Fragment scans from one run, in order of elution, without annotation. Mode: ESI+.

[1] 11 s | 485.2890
ProductMz | Relative
133.0229 | 1.00
467.2208 | 0.52
351.1934 | 0.43
333.1380 | 0.25
169.0527 | 0.18
335.1826 | 0.14
147.0774 | 0.13
468.3001 | 0.12
424.9285 | 0.10
303.1320 | 0.10
458.7848 | 0.09
403.1453 | 0.09
440.8071 | 0.09
449.2726 | 0.08
187.1446 | 0.07
150.9957 | 0.07
243.0363 | 0.07
427.1813 | 0.06
315.1027 | 0.06
123.0461 | 0.05
279.1742 | 0.04
425.9430 | 0.04
361.2272 | 0.04
285.0796 | 0.04
385.2101 | 0.04
149.1075 | 0.04
443.2692 | 0.03
457.4471 | 0.03

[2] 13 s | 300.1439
ProductMz | Relative
282.1695 | 1.00
283.0973 | 0.73
240.1425 | 0.24
255.2366 | 0.23
256.0221 | 0.20
240.9458 | 0.16
265.1570 | 0.15
254.2355 | 0.11
264.1105 | 0.11
241.9484 | 0.10
258.2928 | 0.09
272.2393 | 0.08
246.9802 | 0.08
237.1387 | 0.07
143.1730 | 0.07
243.0449 | 0.07
268.0937 | 0.06
215.0572 | 0.06
270.0158 | 0.05
272.9268 | 0.04
213.1525 | 0.04
109.0348 | 0.04
202.0920 | 0.04
154.0680 | 0.04
211.1183 | 0.04
257.0448 | 0.04
234.2249 | 0.04
194.2170 | 0.03

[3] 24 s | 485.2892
ProductMz | Relative
133.0316 | 1.00
351.1462 | 0.53
467.4628 | 0.34
333.1302 | 0.21
169.0675 | 0.16
335.2728 | 0.12
147.0482 | 0.10
403.1501 | 0.10
359.2056 | 0.09
441.0921 | 0.07
285.0813 | 0.07
315.1204 | 0.06
468.4727 | 0.06
279.1594 | 0.06
427.1219 | 0.05
303.2785 | 0.05
466.7699 | 0.05
243.0832 | 0.05
187.1043 | 0.05
457.2935 | 0.05
153.0546 | 0.05
417.1815 | 0.05
139.0226 | 0.04
449.3075 | 0.04
291.2637 | 0.04
458.8465 | 0.04
404.2517 | 0.03
414.2808 | 0.03

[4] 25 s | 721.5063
ProductMz | Relative
653.4019 | 1.00
703.3207 | 0.99
704.3502 | 0.49
581.2355 | 0.48
705.5231 | 0.40
676.8856 | 0.38
665.4407 | 0.30
619.3485 | 0.26
637.4529 | 0.25
661.2709 | 0.25
677.9894 | 0.21
663.2500 | 0.16
662.1978 | 0.12
685.5006 | 0.11
636.6122 | 0.11
686.4465 | 0.10
679.1022 | 0.09
569.3896 | 0.09
691.2602 | 0.07
581.9844 | 0.07
664.3510 | 0.07
652.4698 | 0.07
680.0475 | 0.07
621.3594 | 0.06
421.1599 | 0.05
694.7681 | 0.05
625.1650 | 0.05
680.8394 | 0.05

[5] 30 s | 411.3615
ProductMz | Relative
393.2831 | 1.00
275.1887 | 0.18
327.2657 | 0.13
313.2408 | 0.12
351.1940 | 0.12
394.3284 | 0.11
375.3129 | 0.10
271.2023 | 0.10
299.1763 | 0.09
341.3052 | 0.07
121.0549 | 0.06
383.3155 | 0.06
289.2480 | 0.06
273.1903 | 0.06
149.1166 | 0.06
355.2277 | 0.06
285.2121 | 0.06
353.0998 | 0.05
269.1543 | 0.05
283.1965 | 0.05
163.1309 | 0.05
329.3844 | 0.05
257.1857 | 0.05
295.2044 | 0.04
177.0818 | 0.04
191.0765 | 0.04
231.1042 | 0.04
134.9959 | 0.04

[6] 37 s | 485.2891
ProductMz | Relative
133.0557 | 1.00
467.3445 | 0.50
351.2054 | 0.44
169.0299 | 0.17
468.3273 | 0.17
333.1902 | 0.16
147.0067 | 0.13
335.1654 | 0.12
441.0113 | 0.11
458.9814 | 0.09
315.2545 | 0.08
359.2715 | 0.08
165.0659 | 0.08
403.1631 | 0.07
187.0107 | 0.07
425.1019 | 0.07
151.1706 | 0.05
427.0818 | 0.05
449.3558 | 0.05
279.1706 | 0.05
303.1840 | 0.05
139.0536 | 0.05
153.0417 | 0.04
442.0041 | 0.04
343.2142 | 0.04
401.2626 | 0.04
457.3739 | 0.03
439.3917 | 0.03

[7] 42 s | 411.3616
ProductMz | Relative
393.2744 | 1.00
394.1876 | 0.16
275.3279 | 0.14
121.0299 | 0.12
327.2102 | 0.11
313.2163 | 0.10
369.0869 | 0.09
351.1533 | 0.08
271.1716 | 0.08
383.2768 | 0.07
163.1176 | 0.07
309.2123 | 0.07
299.2848 | 0.07
285.2385 | 0.06
287.1195 | 0.06
365.2473 | 0.06
355.2948 | 0.06
257.1876 | 0.05
295.1994 | 0.05
375.2892 | 0.05
341.2437 | 0.05
191.1308 | 0.05
301.1798 | 0.04
289.2649 | 0.04
353.2222 | 0.04
315.2950 | 0.04
149.0795 | 0.04
165.1859 | 0.04

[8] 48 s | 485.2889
ProductMz | Relative
132.9829 | 1.00
351.1252 | 0.59
467.3140 | 0.51
333.1956 | 0.20
169.0230 | 0.19
335.1263 | 0.12
440.9209 | 0.12
458.8342 | 0.10
359.2423 | 0.10
146.9789 | 0.09
187.1154 | 0.09
468.3172 | 0.08
303.1578 | 0.08
279.1231 | 0.07
449.2082 | 0.06
417.1435 | 0.06
426.1569 | 0.06
151.0492 | 0.06
165.1473 | 0.05
285.2056 | 0.05
153.0564 | 0.05
403.1852 | 0.05
315.2446 | 0.04
291.1141 | 0.04
427.1953 | 0.04
273.1270 | 0.04
321.2040 | 0.04
139.0432 | 0.03

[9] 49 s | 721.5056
ProductMz | Relative
703.2195 | 1.00
653.3196 | 0.88
581.3655 | 0.62
705.6475 | 0.48
704.3082 | 0.39
665.4259 | 0.39
619.3908 | 0.28
677.9501 | 0.26
677.0206 | 0.23
661.3117 | 0.22
637.3041 | 0.21
694.7631 | 0.21
690.6578 | 0.19
663.5309 | 0.19
662.8176 | 0.15
693.6322 | 0.15
686.2231 | 0.15
623.6161 | 0.11
569.2871 | 0.11
712.1511 | 0.10
617.8161 | 0.08
622.2902 | 0.08
675.8232 | 0.08
685.2087 | 0.08
633.4228 | 0.08
361.1371 | 0.07
638.2604 | 0.07
592.8773 | 0.07

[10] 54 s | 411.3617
ProductMz | Relative
393.2690 | 1.00
275.1874 | 0.18
394.2101 | 0.15
327.2699 | 0.11
271.2500 | 0.10
121.0396 | 0.09
313.1969 | 0.07
163.0491 | 0.07
351.2144 | 0.07
365.2807 | 0.07
285.1669 | 0.06
353.3343 | 0.06
175.0970 | 0.05
299.2179 | 0.05
177.1870 | 0.05
269.1249 | 0.05
267.1640 | 0.05
341.2502 | 0.04
257.2149 | 0.04
289.1583 | 0.04
383.2886 | 0.04
191.0634 | 0.04
355.3124 | 0.04
295.2925 | 0.04
203.0922 | 0.04
189.0826 | 0.04
375.2576 | 0.04
217.1806 | 0.04

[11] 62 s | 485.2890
ProductMz | Relative
133.0150 | 1.00
467.2478 | 0.55
351.1378 | 0.52
333.1223 | 0.23
169.0166 | 0.22
440.8371 | 0.16
403.1770 | 0.12
468.3316 | 0.10
187.1538 | 0.09
359.1645 | 0.09
335.2534 | 0.08
147.1124 | 0.07
449.3017 | 0.07
429.3403 | 0.07
303.2140 | 0.06
442.1506 | 0.06
315.2288 | 0.06
243.1909 | 0.06
123.1454 | 0.06
425.9804 | 0.06
165.0368 | 0.05
151.1660 | 0.05
153.0684 | 0.05
261.1928 | 0.05
105.0799 | 0.04
458.8162 | 0.04
279.1565 | 0.04
425.1776 | 0.04

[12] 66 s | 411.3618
ProductMz | Relative
393.3092 | 1.00
275.1794 | 0.18
394.2816 | 0.13
313.2437 | 0.10
327.2712 | 0.09
271.2284 | 0.08
383.4002 | 0.08
352.8837 | 0.07
121.0880 | 0.07
269.2166 | 0.07
299.2609 | 0.07
285.1302 | 0.07
163.1496 | 0.06
351.2010 | 0.05
355.3681 | 0.05
323.2445 | 0.05
375.3424 | 0.05
369.2231 | 0.05
215.1889 | 0.05
174.9491 | 0.05
341.3983 | 0.05
287.2677 | 0.05
243.2015 | 0.04
191.1018 | 0.04
257.2971 | 0.04
201.0376 | 0.04
217.2045 | 0.04
179.1787 | 0.04

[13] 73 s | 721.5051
ProductMz | Relative
703.6263 | 1.00
653.3801 | 0.91
581.2527 | 0.51
705.5455 | 0.47
704.7084 | 0.45
677.0736 | 0.40
690.5371 | 0.35
513.3369 | 0.29
619.3276 | 0.24
661.5185 | 0.23
623.5135 | 0.20
665.4314 | 0.19
636.8926 | 0.17
702.6040 | 0.17
569.2018 | 0.15
712.7200 | 0.15
694.7943 | 0.14
496.4438 | 0.14
663.5562 | 0.14
677.9562 | 0.14
685.3078 | 0.13
662.3751 | 0.12
597.3026 | 0.11
639.3414 | 0.10
637.4949 | 0.10
672.2377 | 0.10
588.0905 | 0.09
689.5434 | 0.09

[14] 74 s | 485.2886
ProductMz | Relative
133.0424 | 1.00
351.1327 | 0.54
467.2273 | 0.48
333.1851 | 0.17
169.0222 | 0.15
440.7999 | 0.11
468.2970 | 0.11
335.1566 | 0.08
147.0673 | 0.08
458.8844 | 0.08
403.0298 | 0.07
359.3042 | 0.07
187.0462 | 0.06
427.2030 | 0.06
315.2745 | 0.05
285.1873 | 0.05
279.0696 | 0.05
425.2867 | 0.05
151.0189 | 0.04
426.1449 | 0.04
243.1598 | 0.04
153.1710 | 0.04
291.1256 | 0.03
353.2491 | 0.03
139.0798 | 0.03
105.1186 | 0.03
303.1674 | 0.03
165.1391 | 0.03

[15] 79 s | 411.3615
ProductMz | Relative
393.2731 | 1.00
275.3109 | 0.19
394.3217 | 0.16
327.2464 | 0.12
351.1837 | 0.10
121.1032 | 0.10
383.2957 | 0.09
313.2354 | 0.09
287.2306 | 0.07
299.2024 | 0.07
189.1070 | 0.07
309.3160 | 0.07
191.0966 | 0.07
271.2110 | 0.06
355.2492 | 0.06
215.0898 | 0.05
365.4093 | 0.05
375.3616 | 0.05
255.2656 | 0.05
163.1789 | 0.05
341.3398 | 0.05
367.1479 | 0.05
295.2289 | 0.05
175.0742 | 0.04
269.2925 | 0.04
315.3182 | 0.04
217.0824 | 0.04
257.2088 | 0.04

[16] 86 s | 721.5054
ProductMz | Relative
703.4986 | 1.00
653.4511 | 0.88
581.3050 | 0.81
705.5090 | 0.78
665.4370 | 0.63
677.5054 | 0.45
704.4581 | 0.43
661.2985 | 0.29
637.3896 | 0.26
694.7287 | 0.26
619.2601 | 0.22
702.8919 | 0.19
695.9107 | 0.16
690.6615 | 0.16
664.3720 | 0.15
678.7420 | 0.14
676.4962 | 0.12
659.5311 | 0.12
601.7144 | 0.11
651.8912 | 0.11
693.4589 | 0.11
513.3074 | 0.11
666.7245 | 0.11
569.2867 | 0.11
604.9418 | 0.10
662.2629 | 0.10
652.6332 | 0.09
712.8172 | 0.09

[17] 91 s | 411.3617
ProductMz | Relative
393.2877 | 1.00
275.2628 | 0.17
394.3209 | 0.14
327.3288 | 0.11
313.3161 | 0.11
351.1766 | 0.10
121.1022 | 0.09
287.2371 | 0.08
383.3702 | 0.08
285.2536 | 0.07
299.2763 | 0.07
271.2555 | 0.07
353.3035 | 0.06
365.3665 | 0.06
163.1058 | 0.06
269.2643 | 0.06
295.2647 | 0.05
369.3493 | 0.05
315.3287 | 0.05
341.2702 | 0.05
191.1464 | 0.05
323.2145 | 0.05
147.0623 | 0.05
217.2232 | 0.05
109.1282 | 0.05
367.1791 | 0.04
273.2012 | 0.04
267.2183 | 0.04

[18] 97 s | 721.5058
ProductMz | Relative
705.5147 | 1.00
703.3245 | 0.92
653.2952 | 0.77
581.3317 | 0.50
665.4395 | 0.34
677.6523 | 0.29
676.7625 | 0.28
637.2995 | 0.26
704.4563 | 0.25
619.2718 | 0.24
661.2888 | 0.22
597.2875 | 0.16
647.1899 | 0.13
663.2778 | 0.12
685.2818 | 0.11
585.1914 | 0.11
569.1921 | 0.10
623.6964 | 0.10
638.5547 | 0.09
513.2383 | 0.09
635.5457 | 0.09
679.1029 | 0.09
520.5065 | 0.08
571.3134 | 0.07
694.5802 | 0.07
696.0635 | 0.07
666.6042 | 0.07
693.3757 | 0.06

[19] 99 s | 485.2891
ProductMz | Relative
133.0009 | 1.00
467.1869 | 0.50
351.0998 | 0.45
333.2262 | 0.23
169.0211 | 0.20
359.2620 | 0.19
468.1932 | 0.13
146.9675 | 0.13
335.2617 | 0.11
440.8322 | 0.10
449.3132 | 0.08
425.8287 | 0.07
303.2275 | 0.07
285.1423 | 0.07
458.9596 | 0.07
139.0145 | 0.06
427.0199 | 0.06
123.0824 | 0.06
457.4115 | 0.05
417.2810 | 0.05
315.1872 | 0.05
151.0089 | 0.05
439.3456 | 0.05
186.9779 | 0.05
403.2278 | 0.05
279.1488 | 0.05
424.7437 | 0.04
375.2075 | 0.04

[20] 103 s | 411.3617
ProductMz | Relative
393.3082 | 1.00
275.1889 | 0.21
394.2573 | 0.13
271.2446 | 0.13
313.3324 | 0.13
327.2388 | 0.12
257.2558 | 0.08
289.3061 | 0.08
299.3102 | 0.07
351.1766 | 0.07
121.1511 | 0.07
369.2307 | 0.06
341.3189 | 0.06
163.2097 | 0.06
191.1355 | 0.05
285.2156 | 0.05
175.1140 | 0.05
205.1554 | 0.05
301.2523 | 0.04
287.3160 | 0.04
217.2118 | 0.04
375.3177 | 0.04
135.0597 | 0.04
231.2234 | 0.04
355.3194 | 0.04
177.0820 | 0.04
253.2525 | 0.04
215.1567 | 0.04

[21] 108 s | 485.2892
ProductMz | Relative
133.0398 | 1.00
467.2817 | 0.49
351.1046 | 0.48
169.0776 | 0.20
333.1877 | 0.17
468.3168 | 0.14
335.1260 | 0.14
403.1278 | 0.12
146.9750 | 0.12
359.2326 | 0.10
425.0508 | 0.08
291.2124 | 0.07
443.3080 | 0.07
303.1780 | 0.07
243.1127 | 0.06
281.1168 | 0.06
187.0684 | 0.06
279.0849 | 0.06
457.2377 | 0.06
315.1141 | 0.05
440.8032 | 0.05
153.0993 | 0.05
139.0352 | 0.05
449.3013 | 0.05
373.3055 | 0.05
426.1248 | 0.04
427.1293 | 0.04
261.1302 | 0.04

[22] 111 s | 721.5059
ProductMz | Relative
721.4976 | 1.00
705.4794 | 0.83
703.4998 | 0.72
653.4044 | 0.70
581.2979 | 0.46
665.4519 | 0.39
704.5023 | 0.22
661.2025 | 0.19
677.8987 | 0.18
662.2471 | 0.17
702.8027 | 0.15
663.3831 | 0.13
637.3588 | 0.12
690.8882 | 0.12
585.3098 | 0.11
694.5776 | 0.11
676.8928 | 0.10
652.6157 | 0.10
619.4229 | 0.10
699.2852 | 0.08
595.0191 | 0.08
664.8259 | 0.08
638.4885 | 0.07
513.3159 | 0.07
597.1766 | 0.07
645.3124 | 0.07
698.5807 | 0.06
693.5286 | 0.06

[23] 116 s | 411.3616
ProductMz | Relative
393.2898 | 1.00
275.1996 | 0.17
394.2464 | 0.17
327.2227 | 0.13
313.2404 | 0.13
271.0836 | 0.12
299.2022 | 0.10
121.0383 | 0.10
257.1353 | 0.09
289.2725 | 0.08
351.1270 | 0.08
341.2464 | 0.07
375.3086 | 0.07
383.2419 | 0.07
369.1767 | 0.07
285.2080 | 0.06
191.1382 | 0.06
353.1187 | 0.06
269.2032 | 0.05
123.1605 | 0.05
287.1575 | 0.05
163.1283 | 0.05
365.2209 | 0.05
175.1255 | 0.05
215.0464 | 0.05
295.2469 | 0.05
135.0999 | 0.05
315.3102 | 0.05

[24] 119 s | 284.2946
ProductMz | Relative
267.1392 | 1.00
266.1367 | 0.71
249.1082 | 0.42
239.0855 | 0.12
248.2457 | 0.07
238.1965 | 0.03
225.0833 | 0.03
256.1899 | 0.03
199.1411 | 0.02
253.0727 | 0.02
227.1176 | 0.02
102.1115 | 0.02
240.0758 | 0.02
231.0262 | 0.02

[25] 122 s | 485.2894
ProductMz | Relative
132.9943 | 1.00
467.2434 | 0.58
351.2094 | 0.51
333.1537 | 0.21
169.0704 | 0.19
359.1421 | 0.16
425.3292 | 0.15
335.1955 | 0.14
449.2335 | 0.12
440.9710 | 0.11
147.0702 | 0.10
187.1003 | 0.09
285.1212 | 0.08
279.0970 | 0.08
138.9960 | 0.08
468.2435 | 0.07
315.0034 | 0.06
403.2201 | 0.06
303.2662 | 0.05
291.1622 | 0.05
429.3119 | 0.05
417.2130 | 0.05
281.1351 | 0.05
426.2943 | 0.04
105.0656 | 0.04
151.0779 | 0.04
153.1028 | 0.04
261.1653 | 0.04

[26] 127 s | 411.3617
ProductMz | Relative
393.2795 | 1.00
275.1806 | 0.18
394.2143 | 0.11
313.2575 | 0.09
289.2422 | 0.09
327.2091 | 0.08
163.1530 | 0.07
121.0574 | 0.07
383.2323 | 0.07
351.2092 | 0.07
271.2166 | 0.07
191.1609 | 0.07
365.3098 | 0.06
355.1737 | 0.06
299.2553 | 0.06
287.1810 | 0.06
285.1673 | 0.06
257.1620 | 0.06
353.2291 | 0.05
341.2254 | 0.05
369.2692 | 0.05
269.1614 | 0.04
177.0739 | 0.04
189.1025 | 0.04
215.0624 | 0.04
309.1511 | 0.04
219.1304 | 0.04
175.0269 | 0.03

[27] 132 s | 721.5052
ProductMz | Relative
703.3104 | 1.00
704.3481 | 0.36
663.3399 | 0.15
653.2531 | 0.15
677.3825 | 0.13
658.3500 | 0.12
581.3798 | 0.11
676.4081 | 0.10
665.2915 | 0.10
685.4051 | 0.10
689.3645 | 0.09
661.4568 | 0.08
637.4073 | 0.07
675.5499 | 0.07
686.3809 | 0.07
705.4913 | 0.07
678.3071 | 0.07
712.5340 | 0.06
561.2447 | 0.05
645.2750 | 0.05
585.5942 | 0.05
619.4188 | 0.05
659.3454 | 0.05
631.1990 | 0.05
640.5136 | 0.05
690.2679 | 0.05
694.2833 | 0.04
508.7952 | 0.04

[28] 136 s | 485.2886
ProductMz | Relative
467.2158 | 1.00
133.0095 | 0.40
351.1810 | 0.18
468.2621 | 0.17
427.1969 | 0.14
440.2807 | 0.11
439.2663 | 0.10
449.2033 | 0.09
441.2161 | 0.09
466.3944 | 0.09
333.1485 | 0.09
457.3123 | 0.09
335.1795 | 0.08
453.2472 | 0.07
168.9810 | 0.07
401.2713 | 0.06
359.1263 | 0.05
425.1432 | 0.05
422.1659 | 0.05
421.4142 | 0.04
397.2151 | 0.04
403.2100 | 0.04
429.2217 | 0.04
315.1722 | 0.04
147.0739 | 0.03
450.2804 | 0.03
423.3179 | 0.03
383.1972 | 0.03

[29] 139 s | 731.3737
ProductMz | Relative
713.3492 | 1.00
712.3929 | 0.29
695.3986 | 0.16
714.2793 | 0.08
673.4105 | 0.08
405.1559 | 0.08
311.0352 | 0.07
699.3802 | 0.07
686.4193 | 0.06
685.4205 | 0.06
663.3681 | 0.05
687.4036 | 0.05
668.3949 | 0.05
611.3078 | 0.04
662.3820 | 0.04
696.3388 | 0.04
667.4413 | 0.04
675.3598 | 0.04
647.3136 | 0.04
387.2289 | 0.04
694.4000 | 0.04
661.4084 | 0.03
659.3858 | 0.03
701.3393 | 0.03
703.3942 | 0.03
629.3416 | 0.03
655.3834 | 0.03
369.1483 | 0.03

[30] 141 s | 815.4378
ProductMz | Relative
797.4392 | 1.00
779.4217 | 0.15
757.4333 | 0.07
678.3026 | 0.07
771.4182 | 0.07
783.4083 | 0.06
798.4706 | 0.05
739.4236 | 0.04
769.3999 | 0.04
747.3356 | 0.04
787.4825 | 0.04
743.3940 | 0.03
713.4489 | 0.03
780.4038 | 0.03
761.4150 | 0.03
755.3588 | 0.03
677.5688 | 0.03
785.2401 | 0.03
711.5575 | 0.03
752.4240 | 0.03
691.3248 | 0.02
759.4145 | 0.02
727.4283 | 0.02
695.4619 | 0.02
753.4273 | 0.02
731.4185 | 0.02
702.5012 | 0.02
729.4203 | 0.02

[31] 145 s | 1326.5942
ProductMz | Relative
517.1464 | 1.00
603.2288 | 0.89
689.3887 | 0.87
861.2596 | 0.82
431.1967 | 0.77
775.2913 | 0.56
1291.6227 | 0.54
585.2162 | 0.41
1223.4539 | 0.41
947.4548 | 0.39
1205.4454 | 0.39
671.3551 | 0.36
757.0468 | 0.35
345.1484 | 0.35
1119.5933 | 0.32
1033.4899 | 0.31
707.3737 | 0.29
413.0330 | 0.27
1137.5409 | 0.26
621.2219 | 0.24
499.1931 | 0.23
1309.6233 | 0.22
843.5698 | 0.22
793.4119 | 0.21
879.4078 | 0.20
1308.5562 | 0.19
535.1876 | 0.18
327.1483 | 0.17

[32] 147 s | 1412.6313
ProductMz | Relative
603.2858 | 1.00
689.2223 | 0.98
431.1725 | 0.85
517.2430 | 0.82
861.3295 | 0.74
947.4550 | 0.66
775.3480 | 0.59
1377.5251 | 0.57
499.2084 | 0.52
585.1229 | 0.51
757.3231 | 0.44
1033.6340 | 0.43
345.1401 | 0.41
671.1553 | 0.37
843.4420 | 0.36
1205.6577 | 0.35
413.1187 | 0.34
1291.6628 | 0.33
327.0645 | 0.32
1119.4528 | 0.30
621.1962 | 0.24
1309.6104 | 0.24
1394.7904 | 0.21
498.3149 | 0.20
929.2548 | 0.19
535.1728 | 0.17
965.1152 | 0.16
449.1891 | 0.16

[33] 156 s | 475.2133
ProductMz | Relative
475.2139 | 1.00
443.1878 | 0.13
303.0810 | 0.02
389.1171 | 0.02
393.1632 | 0.01
217.0442 | 0.01
123.0413 | 0.01
387.1974 | 0.01
197.0784 | 0.01
311.1454 | 0.01

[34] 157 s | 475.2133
ProductMz | Relative
457.2162 | 1.00
443.1601 | 0.58
389.0883 | 0.51
393.0977 | 0.43
387.2522 | 0.36
458.2078 | 0.21
303.0480 | 0.18
429.2484 | 0.15
401.1725 | 0.14
439.2206 | 0.13
444.0730 | 0.12
415.2399 | 0.11
345.2730 | 0.11
456.1682 | 0.11
285.0963 | 0.11
269.1291 | 0.10
391.2052 | 0.10
431.1932 | 0.10
255.0509 | 0.09
195.0661 | 0.08
313.1655 | 0.07
343.1911 | 0.07
327.2351 | 0.07
329.2051 | 0.07
403.2111 | 0.06
419.1950 | 0.06
253.1394 | 0.06
373.2220 | 0.06

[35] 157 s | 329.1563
ProductMz | Relative
255.0455 | 1.00
182.9988 | 0.44
196.9947 | 0.38
136.9875 | 0.37
181.0272 | 0.26
311.0930 | 0.21
239.0656 | 0.11
123.0479 | 0.11
246.9366 | 0.09
237.0460 | 0.08
138.0450 | 0.06
165.0670 | 0.05
297.0370 | 0.05
194.9648 | 0.05
301.0817 | 0.05
269.0676 | 0.04
95.0715 | 0.04
287.1611 | 0.04
259.1618 | 0.04
211.1096 | 0.03
293.0114 | 0.03
136.0047 | 0.03
125.0141 | 0.03
271.1064 | 0.03
273.1453 | 0.02
312.1645 | 0.02
285.1350 | 0.02
283.0574 | 0.02

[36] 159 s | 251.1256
ProductMz | Relative
251.1253 | 1.00
195.0649 | 0.60
193.0834 | 0.17
177.0543 | 0.13
233.1163 | 0.05
153.0544 | 0.04
209.0805 | 0.01

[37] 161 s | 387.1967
ProductMz | Relative
255.1198 | 1.00
369.1659 | 0.53
183.0624 | 0.49
181.0831 | 0.32
195.0988 | 0.31
123.0413 | 0.17
197.0780 | 0.14
195.0284 | 0.10
313.1615 | 0.08
138.0649 | 0.08
318.1064 | 0.08
351.1552 | 0.07
137.0575 | 0.07
249.0751 | 0.07
325.1764 | 0.07
147.0439 | 0.06
311.0905 | 0.05
179.1039 | 0.05
341.1386 | 0.05
315.0857 | 0.04
167.0698 | 0.03
217.0468 | 0.03
355.1720 | 0.03
273.1094 | 0.03
165.0523 | 0.03
343.1868 | 0.02
179.0336 | 0.02
239.1253 | 0.02

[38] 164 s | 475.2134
ProductMz | Relative
475.2142 | 1.00
443.1882 | 0.11
393.1659 | 0.01

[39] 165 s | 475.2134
ProductMz | Relative
457.2497 | 1.00
443.2090 | 0.78
389.1599 | 0.28
387.1341 | 0.28
393.1588 | 0.27
401.2469 | 0.15
458.1495 | 0.14
444.2965 | 0.13
439.2595 | 0.13
255.1506 | 0.12
456.5418 | 0.12
447.2670 | 0.09
431.2462 | 0.08
329.2598 | 0.07
343.1352 | 0.07
417.0739 | 0.07
415.2187 | 0.07
345.0383 | 0.06
253.0279 | 0.06
327.1151 | 0.06
181.1540 | 0.06
269.1323 | 0.05
413.3218 | 0.05
429.2068 | 0.05
285.2332 | 0.05
237.1018 | 0.05
313.1285 | 0.05
283.1682 | 0.04

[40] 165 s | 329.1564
ProductMz | Relative
255.0617 | 1.00
183.0042 | 0.39
137.0111 | 0.32
197.0242 | 0.31
311.1152 | 0.27
246.9306 | 0.25
181.0737 | 0.22
123.0783 | 0.09
239.0414 | 0.09
195.1037 | 0.08
259.1046 | 0.08
237.0865 | 0.07
138.0377 | 0.05
287.1664 | 0.05
165.0385 | 0.05
269.1808 | 0.05
301.0964 | 0.04
273.1510 | 0.04
271.1602 | 0.03
211.0835 | 0.03
297.1451 | 0.03
136.0382 | 0.03
283.1544 | 0.02
241.1121 | 0.02
125.1012 | 0.02
312.0748 | 0.02
293.2827 | 0.02
221.1259 | 0.02

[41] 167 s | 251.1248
ProductMz | Relative
193.0202 | 1.00
233.0975 | 0.85
209.0603 | 0.21
195.0279 | 0.17
215.1794 | 0.12
205.1502 | 0.12
175.1518 | 0.11
117.1572 | 0.08
191.1421 | 0.08
223.0920 | 0.07
163.1663 | 0.07
123.1225 | 0.05
219.1063 | 0.05
207.2051 | 0.04
151.1142 | 0.03
189.1512 | 0.03
125.0672 | 0.03
221.2139 | 0.03
168.9109 | 0.02
233.9678 | 0.02
177.1814 | 0.02
149.0312 | 0.02
187.1390 | 0.02
173.1195 | 0.02
135.1340 | 0.02

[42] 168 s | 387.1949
ProductMz | Relative
255.1201 | 1.00
369.1664 | 0.48
183.0626 | 0.46
195.0990 | 0.31
181.0834 | 0.28
123.0415 | 0.14
197.0783 | 0.13
217.0469 | 0.10
325.1773 | 0.10
138.0651 | 0.08
313.1618 | 0.08
195.0286 | 0.07
351.1562 | 0.07
343.1872 | 0.06
318.1073 | 0.06
249.0753 | 0.06
273.1100 | 0.06
137.0576 | 0.05
287.1261 | 0.05
179.1040 | 0.04
341.1390 | 0.04
317.1356 | 0.04
315.0867 | 0.04
301.1042 | 0.04
147.0442 | 0.03
311.0917 | 0.03
165.0518 | 0.03
299.1255 | 0.03

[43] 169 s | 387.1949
ProductMz | Relative
369.1330 | 1.00
255.0604 | 0.45
343.1284 | 0.21
182.9833 | 0.11
325.1458 | 0.11
181.0242 | 0.10
195.0363 | 0.09
351.0967 | 0.07
313.0824 | 0.07
355.0607 | 0.05
196.9880 | 0.04
341.1113 | 0.04
315.1346 | 0.04
329.1716 | 0.04
327.1744 | 0.03
287.1453 | 0.03
370.1609 | 0.03
122.9685 | 0.02
299.1007 | 0.02
368.2589 | 0.02

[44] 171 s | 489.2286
ProductMz | Relative
471.2667 | 1.00
457.2296 | 0.52
453.2587 | 0.18
429.1780 | 0.13
401.1938 | 0.12
415.2139 | 0.12
470.3015 | 0.11
472.1829 | 0.10
445.3289 | 0.08
283.1737 | 0.08
255.1839 | 0.07
357.2438 | 0.07
329.2280 | 0.07
443.2893 | 0.06
341.1911 | 0.06
455.2863 | 0.05
458.2250 | 0.05
431.2293 | 0.05
407.1692 | 0.05
297.2092 | 0.05
387.1194 | 0.04
267.0961 | 0.04
427.3044 | 0.04
435.3380 | 0.04
347.0568 | 0.04
461.2737 | 0.04
454.2968 | 0.04
269.1623 | 0.04

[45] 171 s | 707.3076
ProductMz | Relative
675.3381 | 1.00
689.3814 | 0.80
676.3042 | 0.50
647.2916 | 0.22
688.5238 | 0.20
671.4097 | 0.15
690.3829 | 0.14
639.3278 | 0.12
663.4924 | 0.08
651.2433 | 0.06
619.4138 | 0.06
672.3604 | 0.05
581.2679 | 0.05
649.3708 | 0.04

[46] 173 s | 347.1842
ProductMz | Relative
347.1818 | 1.00
329.1739 | 0.62
311.1636 | 0.30
259.1324 | 0.30
217.1217 | 0.24
273.1114 | 0.20
261.1116 | 0.14
287.1271 | 0.14
305.1379 | 0.13
277.1428 | 0.13
235.1322 | 0.10
301.1790 | 0.09
203.0698 | 0.08
293.1526 | 0.06
269.1166 | 0.06
195.0648 | 0.06
283.1689 | 0.06
289.1410 | 0.06
245.1167 | 0.05
217.0853 | 0.05
241.1219 | 0.05
191.1427 | 0.05
189.1270 | 0.04
291.1216 | 0.04
243.1009 | 0.04
231.1378 | 0.04
279.1219 | 0.04
233.1164 | 0.04

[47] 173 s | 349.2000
ProductMz | Relative
349.1964 | 1.00
331.1897 | 0.46
281.1377 | 0.13
313.1795 | 0.11
263.1272 | 0.10
275.1274 | 0.08
261.1480 | 0.08
293.1379 | 0.07
225.0752 | 0.04
303.1946 | 0.03
223.0960 | 0.03
265.1425 | 0.03
279.1588 | 0.03
219.1378 | 0.03
273.1469 | 0.02
257.1171 | 0.02
235.1319 | 0.02
261.1117 | 0.02
247.1318 | 0.02
295.1694 | 0.02
233.1165 | 0.02
245.1164 | 0.02
289.1432 | 0.02
291.1577 | 0.02
243.1375 | 0.02
285.1841 | 0.02
171.0644 | 0.01
289.1794 | 0.01

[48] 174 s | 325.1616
ProductMz | Relative
307.1149 | 1.00
193.0039 | 0.45
265.0463 | 0.23
308.0430 | 0.21
267.1175 | 0.16
237.1229 | 0.15
251.0464 | 0.14
183.0212 | 0.14
207.0247 | 0.12
293.0344 | 0.11
289.1532 | 0.11
290.1321 | 0.11
180.9735 | 0.10
209.0223 | 0.08
279.1916 | 0.08
306.2782 | 0.08
297.0739 | 0.07
247.0124 | 0.06
257.1322 | 0.05
283.1235 | 0.05
249.0735 | 0.04
195.0589 | 0.04
269.1652 | 0.04
136.9981 | 0.04
295.1609 | 0.03
210.9906 | 0.03
223.1140 | 0.03
272.1633 | 0.03

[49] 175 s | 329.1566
ProductMz | Relative
329.1536 | 1.00
255.1200 | 0.56
183.0625 | 0.29
311.1637 | 0.26
137.0571 | 0.23
197.0782 | 0.18
259.1325 | 0.12
181.0834 | 0.11
123.0414 | 0.10
217.1221 | 0.06
273.1116 | 0.06
138.0650 | 0.05
311.1259 | 0.04
283.1691 | 0.04
239.0882 | 0.04
311.0914 | 0.04
287.1639 | 0.03
165.0524 | 0.03
287.1273 | 0.03
269.1541 | 0.03
209.0443 | 0.03
125.0208 | 0.03
197.1145 | 0.03
301.1784 | 0.03
269.1173 | 0.03
259.0598 | 0.02
293.1537 | 0.02
241.1231 | 0.02

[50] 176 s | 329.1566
ProductMz | Relative
311.1624 | 1.00
255.0877 | 0.79
183.0244 | 0.37
137.0161 | 0.26
197.0727 | 0.19
259.0877 | 0.18
181.1246 | 0.16
287.1756 | 0.16
283.1306 | 0.16
269.0819 | 0.14
301.0933 | 0.14
273.1025 | 0.13
239.0209 | 0.12
312.1362 | 0.09
123.0237 | 0.07
297.1959 | 0.06
293.1113 | 0.06
271.2057 | 0.06
195.1449 | 0.06
237.1603 | 0.06
285.2253 | 0.05
138.1135 | 0.05
165.0659 | 0.04
95.0881 | 0.04
310.3067 | 0.04
217.1548 | 0.04
241.0121 | 0.04
247.0311 | 0.04

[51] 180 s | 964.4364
ProductMz | Relative
946.5606 | 1.00
327.1059 | 0.78
499.0504 | 0.63
240.9557 | 0.54
517.1737 | 0.53
603.3191 | 0.47
413.1740 | 0.45
431.2090 | 0.45
585.2434 | 0.44
947.5015 | 0.44
671.2661 | 0.44
345.0823 | 0.29
689.2801 | 0.28
757.2260 | 0.27
904.3363 | 0.21
945.8187 | 0.20
928.4991 | 0.18
932.4783 | 0.18
584.5925 | 0.18
861.4225 | 0.17
670.4935 | 0.16
929.5258 | 0.16
326.3413 | 0.16
412.4464 | 0.15
920.4493 | 0.14
843.2774 | 0.13
775.4767 | 0.11
259.0503 | 0.11

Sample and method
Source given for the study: soil microbial community
Acquired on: LTQ Orbitrap Velos Pro
Method: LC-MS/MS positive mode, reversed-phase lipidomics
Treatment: rewetting with water to 19% gravimetric water
Material: arid grassland soil
Time: 20 min after wet-up
Dataset: Influence of drought and wet-up on the soil lipidome (PNNL Soils SFA)
MassIVE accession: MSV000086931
